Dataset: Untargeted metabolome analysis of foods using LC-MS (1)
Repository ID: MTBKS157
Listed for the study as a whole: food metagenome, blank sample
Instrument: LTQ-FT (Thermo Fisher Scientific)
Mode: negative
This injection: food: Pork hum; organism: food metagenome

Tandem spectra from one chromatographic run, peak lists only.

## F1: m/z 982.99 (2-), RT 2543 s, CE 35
689.73 (7) / 869.20 (7) / 903.68 (6) / 925.72 (15) / 943.37 (41) / 952.10 (100)
956.72 (10) / 961.13 (74) / 965.05 (62) / 965.69 (72) / 1423.63 (11)

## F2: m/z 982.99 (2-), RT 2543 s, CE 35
903.49 (4) / 925.91 (11) / 943.41 (23) / 944.10 (13) / 952.29 (100) / 953.06 (9)
956.78 (10) / 961.27 (59) / 965.09 (15) / 965.79 (93) / 1423.69 (5)

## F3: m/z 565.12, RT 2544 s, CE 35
173.01 (6) / 193.10 (6) / 197.10 (4) / 327.12 (17) / 367.16 (100) / 371.11 (57)
389.06 (11)

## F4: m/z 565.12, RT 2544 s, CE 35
172.90 (8) / 193.09 (6) / 196.98 (6) / 265.17 (5) / 327.17 (13) / 341.11 (5)
367.17 (100) / 371.11 (72) / 389.12 (7)

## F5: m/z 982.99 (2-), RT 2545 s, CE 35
689.68 (4) / 811.57 (4) / 833.78 (5) / 868.83 (4) / 904.20 (4) / 925.72 (10)
934.75 (6) / 943.41 (31) / 944.01 (16) / 952.33 (100) / 956.76 (10) / 961.28 (69)
965.38 (72) / 966.04 (45) / 968.10 (4) / 1379.74 (4) / 1423.62 (6)

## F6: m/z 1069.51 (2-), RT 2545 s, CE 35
728.51 (4) / 969.30 (10) / 1017.26 (13) / 1025.89 (6) / 1026.73 (20) / 1027.77 (5)
1030.88 (6) / 1033.79 (5) / 1039.34 (35) / 1040.12 (13) / 1046.40 (8) / 1048.37 (100)
1049.19 (35) / 1052.38 (8) / 1053.21 (7) / 1054.95 (5) / 1055.66 (15)

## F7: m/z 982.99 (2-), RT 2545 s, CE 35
689.53 (9) / 868.95 (5) / 903.31 (6) / 925.66 (9) / 934.57 (5) / 943.32 (32)
952.12 (100) / 956.45 (10) / 957.11 (6) / 961.12 (72) / 964.68 (23) / 965.61 (98)
967.89 (5) / 1423.62 (6)

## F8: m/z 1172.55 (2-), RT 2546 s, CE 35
974.32 (7) / 996.25 (5) / 1086.86 (7) / 1093.25 (7) / 1101.56 (20) / 1102.18 (16)
1108.52 (12) / 1109.16 (6) / 1114.99 (10) / 1120.15 (4) / 1123.78 (43) / 1128.43 (7)
1129.05 (4) / 1135.97 (9) / 1141.25 (4) / 1142.20 (22) / 1148.98 (11) / 1150.74 (100)
1157.53 (13) / 1158.18 (12)

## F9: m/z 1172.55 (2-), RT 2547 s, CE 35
973.98 (4) / 996.19 (7) / 1079.84 (8) / 1086.52 (4) / 1087.13 (5) / 1093.18 (5)
1101.79 (38) / 1108.91 (15) / 1114.32 (6) / 1123.65 (18) / 1124.26 (14) / 1128.83 (12)
1135.77 (10) / 1141.55 (4) / 1142.27 (19) / 1148.89 (5) / 1150.79 (100) / 1154.66 (6)
1157.84 (33)

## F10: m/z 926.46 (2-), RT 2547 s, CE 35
704.57 (5) / 737.97 (5) / 744.40 (17) / 752.98 (100) / 801.42 (27) / 908.57 (7)
1489.78 (5) / 1506.76 (12) / 1603.77 (4)

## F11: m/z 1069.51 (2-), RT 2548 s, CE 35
728.38 (6) / 947.68 (6) / 969.58 (6) / 1004.13 (4) / 1016.96 (7) / 1017.75 (7)
1026.14 (12) / 1026.80 (19) / 1027.73 (4) / 1030.73 (7) / 1033.38 (6) / 1039.12 (17)
1039.81 (35) / 1040.64 (6) / 1046.69 (6) / 1048.14 (59) / 1048.82 (100) / 1052.40 (9)
1053.31 (6) / 1054.90 (4) / 1055.74 (21)

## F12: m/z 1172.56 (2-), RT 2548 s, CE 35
974.00 (9) / 987.12 (5) / 996.08 (10) / 1064.42 (4) / 1079.50 (8) / 1086.61 (10)
1092.54 (10) / 1093.52 (5) / 1101.58 (31) / 1108.61 (19) / 1113.85 (5) / 1114.88 (12)
1123.57 (46) / 1126.95 (4) / 1128.62 (7) / 1135.57 (8) / 1141.94 (31) / 1148.65 (9)
1150.51 (100) / 1153.53 (7) / 1154.21 (5) / 1157.60 (35)

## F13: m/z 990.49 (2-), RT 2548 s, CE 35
329.15 (12) / 359.10 (7) / 456.29 (18) / 689.79 (4) / 704.51 (9) / 729.47 (7)
738.10 (12) / 744.26 (20) / 752.97 (92) / 792.37 (6) / 797.74 (7) / 801.47 (33)
846.05 (12) / 854.85 (18) / 855.59 (22) / 860.17 (6) / 903.66 (4) / 914.68 (5)
916.25 (6) / 946.72 (9) / 958.45 (10) / 959.49 (20) / 962.97 (7) / 966.41 (29)
967.11 (9) / 968.28 (29) / 969.14 (10) / 971.57 (9) / 972.59 (47) / 975.42 (32)
1476.77 (6) / 1489.69 (12) / 1506.69 (100) / 1507.86 (8) / 1573.71 (4) / 1603.69 (34)

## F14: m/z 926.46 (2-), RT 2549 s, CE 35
704.63 (10) / 737.93 (7) / 744.36 (19) / 752.97 (100) / 753.58 (4) / 792.52 (5)
801.39 (33) / 902.53 (4) / 908.49 (7) / 1506.68 (15)

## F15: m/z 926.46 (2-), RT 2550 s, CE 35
744.56 (19) / 753.16 (100) / 792.81 (5) / 801.38 (21) / 802.07 (7) / 908.34 (5)
909.00 (5) / 1506.77 (10) / 1507.77 (5)

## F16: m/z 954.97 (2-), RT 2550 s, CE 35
704.63 (5) / 737.92 (7) / 744.57 (13) / 753.15 (100) / 792.72 (8) / 801.58 (28)
931.13 (11) / 937.31 (17) / 940.22 (9) / 1506.74 (21) / 1507.71 (12) / 1603.67 (7)
1604.79 (5)

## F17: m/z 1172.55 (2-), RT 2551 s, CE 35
965.43 (4) / 974.33 (9) / 1079.50 (4) / 1086.55 (8) / 1092.91 (9) / 1101.84 (33)
1108.92 (11) / 1114.81 (8) / 1120.25 (5) / 1123.85 (28) / 1128.59 (11) / 1135.70 (12)
1141.94 (18) / 1142.61 (9) / 1148.88 (8) / 1150.72 (100) / 1157.51 (14) / 1158.14 (11)
1970.57 (21)

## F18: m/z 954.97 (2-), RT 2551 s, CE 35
704.51 (5) / 737.93 (6) / 744.35 (15) / 752.98 (100) / 801.45 (34) / 924.10 (5)
930.92 (11) / 932.55 (9) / 933.27 (10) / 937.17 (25) / 940.08 (7) / 1489.61 (5)
1506.69 (35) / 1507.76 (4) / 1603.67 (17)

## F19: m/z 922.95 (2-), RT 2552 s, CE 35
890.03 (5) / 892.02 (6) / 896.22 (22) / 905.06 (100)

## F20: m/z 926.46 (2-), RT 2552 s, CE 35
704.76 (5) / 737.94 (4) / 744.35 (10) / 753.15 (100) / 792.56 (5) / 801.56 (25)
909.04 (4) / 1506.74 (9) / 1507.81 (5)

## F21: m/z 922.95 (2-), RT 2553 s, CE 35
890.27 (4) / 896.27 (11) / 897.00 (5) / 905.30 (100)

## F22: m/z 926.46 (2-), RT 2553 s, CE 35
704.49 (6) / 738.01 (5) / 744.37 (17) / 752.97 (100) / 801.42 (32) / 907.81 (6)
908.56 (9) / 1489.54 (4) / 1506.75 (14)

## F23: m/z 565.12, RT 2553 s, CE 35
172.90 (8) / 193.02 (6) / 197.07 (6) / 265.14 (6) / 327.06 (12) / 367.07 (100)
368.12 (12) / 371.08 (80) / 372.09 (8) / 389.10 (9) / 547.05 (6)

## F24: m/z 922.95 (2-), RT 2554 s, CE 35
882.88 (5) / 890.11 (6) / 892.03 (8) / 896.22 (19) / 905.06 (100)

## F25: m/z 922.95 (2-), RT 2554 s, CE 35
883.20 (5) / 890.23 (5) / 892.26 (5) / 896.35 (15) / 905.29 (100)

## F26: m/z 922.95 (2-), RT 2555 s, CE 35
883.47 (4) / 890.30 (4) / 892.28 (7) / 896.39 (14) / 897.21 (7) / 905.32 (100)
906.13 (25)

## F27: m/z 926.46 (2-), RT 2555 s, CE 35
704.63 (5) / 738.30 (6) / 744.47 (15) / 753.17 (100) / 801.59 (26) / 908.32 (4)
909.12 (5) / 1506.70 (11) / 1507.75 (6)

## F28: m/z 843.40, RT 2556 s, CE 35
797.50 (6) / 799.56 (25) / 806.51 (11) / 812.41 (13) / 813.23 (9) / 819.50 (9)
821.58 (100) / 825.39 (7) / 826.11 (5) / 828.59 (14)

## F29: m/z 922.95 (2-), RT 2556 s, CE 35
882.89 (7) / 890.09 (5) / 891.97 (7) / 896.25 (22) / 905.10 (100)

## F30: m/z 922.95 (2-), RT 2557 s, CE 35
883.41 (4) / 890.20 (4) / 892.23 (6) / 896.27 (14) / 897.03 (5) / 899.17 (4)
905.31 (100)

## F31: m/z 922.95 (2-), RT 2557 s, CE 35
879.55 (6) / 883.83 (7) / 890.44 (4) / 892.52 (10) / 896.33 (12) / 897.22 (18)
899.75 (6) / 901.49 (4) / 905.44 (100) / 906.11 (42)

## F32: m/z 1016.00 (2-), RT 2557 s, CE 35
921.97 (7) / 936.93 (9) / 946.07 (14) / 955.05 (12) / 958.46 (4) / 976.03 (5)
982.90 (4) / 984.95 (9) / 989.12 (5) / 991.98 (4) / 993.74 (7) / 997.92 (100)
998.54 (4)

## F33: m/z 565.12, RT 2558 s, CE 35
173.04 (8) / 196.99 (5) / 327.13 (13) / 367.10 (100) / 368.14 (14) / 371.06 (70)
372.16 (11) / 389.18 (9) / 547.10 (6)

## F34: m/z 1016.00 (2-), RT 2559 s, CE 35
936.99 (8) / 945.98 (11) / 955.01 (8) / 985.15 (8) / 989.07 (7) / 998.14 (100)

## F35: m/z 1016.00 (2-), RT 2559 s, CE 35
937.02 (16) / 945.97 (12) / 955.09 (13) / 976.08 (6) / 984.97 (10) / 991.98 (5)
997.99 (100)

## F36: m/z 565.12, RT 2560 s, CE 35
172.99 (9) / 193.09 (5) / 197.11 (5) / 265.00 (6) / 323.15 (4) / 327.13 (9)
367.07 (100) / 368.17 (17) / 371.05 (72) / 372.20 (8) / 389.15 (9)

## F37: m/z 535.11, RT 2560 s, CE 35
173.00 (12) / 193.02 (6) / 235.11 (4) / 297.15 (15) / 341.05 (100) / 359.13 (12)
367.08 (96) / 516.91 (8)

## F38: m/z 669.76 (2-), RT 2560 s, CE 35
532.50 (6) / 538.73 (11) / 539.57 (6) / 541.24 (10) / 544.37 (6) / 561.06 (32)
570.01 (19) / 596.49 (11) / 616.58 (7) / 620.26 (6) / 629.13 (24) / 637.81 (16)
638.42 (5) / 646.02 (15) / 651.71 (39) / 652.39 (29) / 655.07 (10) / 660.26 (18)
660.98 (100) / 1104.51 (11) / 1105.46 (8) / 1122.39 (10) / 1175.45 (4)

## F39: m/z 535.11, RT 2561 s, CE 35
167.01 (4) / 172.94 (12) / 193.15 (5) / 297.14 (13) / 341.04 (93) / 359.03 (10)
367.16 (100) / 516.50 (6)

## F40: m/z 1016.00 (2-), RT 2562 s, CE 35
921.90 (4) / 937.11 (10) / 946.15 (8) / 948.63 (6) / 949.59 (5) / 955.04 (10)
976.00 (4) / 982.74 (5) / 984.92 (7) / 988.96 (12) / 991.83 (5) / 997.93 (100)
